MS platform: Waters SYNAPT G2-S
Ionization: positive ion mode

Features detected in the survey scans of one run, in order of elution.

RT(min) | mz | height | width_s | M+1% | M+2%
0.78 | 109.962 | 1.7e2 | 18 | - | -
0.78 | 156.956 | 1.7e2 | 22 | - | -
0.78 | 159.964 | 1.0e2 | 16 | - | -
0.80 | 157.997 | 1.3e2 | 43 | - | -
0.82 | 182.025 | 1.6e2 | 15 | - | -
0.82 | 269.911 | 1.2e2 | 15 | - | -
0.82 | 219.053 | 1.2e2 | 9 | - | -
0.82 | 175.106 | 9.9e1 | 13 | - | -
0.84 | 118.080 | 3.2e2 | 15 | - | -
0.84 | 217.857 | 1.6e2 | 12 | - | -
0.84 | 195.998 | 1.6e2 | 35 | - | -
0.84 | 168.948 | 1.6e2 | 12 | - | -
0.84 | 93.967 | 1.4e2 | 12 | - | -
0.88 | 246.858 | 1.8e2 | 19 | - | -
0.88 | 86.011 | 1.7e2 | 14 | - | -
0.90 | 166.953 | 2.5e2 | 12 | - | -
0.90 | 127.975 | 1.9e2 | 10 | - | -
0.90 | 172.128 | 1.5e2 | 6 | - | -
0.92 | 142.960 | 3.6e2 | 12 | - | -
0.92 | 214.912 | 3.4e2 | 10 | - | -
0.92 | 101.958 | 2.4e2 | 20 | - | -
0.92 | 317.050 | 1.7e2 | 21 | - | -
0.92 | 170.093 | 1.5e2 | 9 | - | -
0.92 | 115.959 | 1.3e2 | 22 | - | -
0.92 | 214.137 | 9.5e1 | 9 | - | -
0.94 | 222.955 | 2.5e2 | 13 | - | -
0.94 | 307.860 | 1.6e2 | 15 | - | -
0.94 | 167.912 | 1.2e2 | 13 | - | -
0.96 | 125.980 | 2.8e2 | 12 | - | -
0.96 | 391.267 | 2.3e2 | 7 | - | -
0.96 | 138.966 | 2.0e2 | 32 | - | -
0.96 | 284.294 | 1.9e2 | 31 | - | -
0.96 | 155.968 | 1.3e2 | 14 | - | -
0.96 | 158.956 | 1.0e2 | 10 | - | -
0.98 | 95.966 | 3.6e2 | 35 | - | -
0.98 | 145.029 | 1.7e2 | 21 | - | -
0.98 | 154.985 | 1.0e2 | 11 | - | -
0.98 | 205.929 | 7.4e1 | 8 | - | -
1.00 | 184.880 | 2.9e2 | 14 | - | -
1.00 | 96.965 | 1.4e2 | 18 | - | -
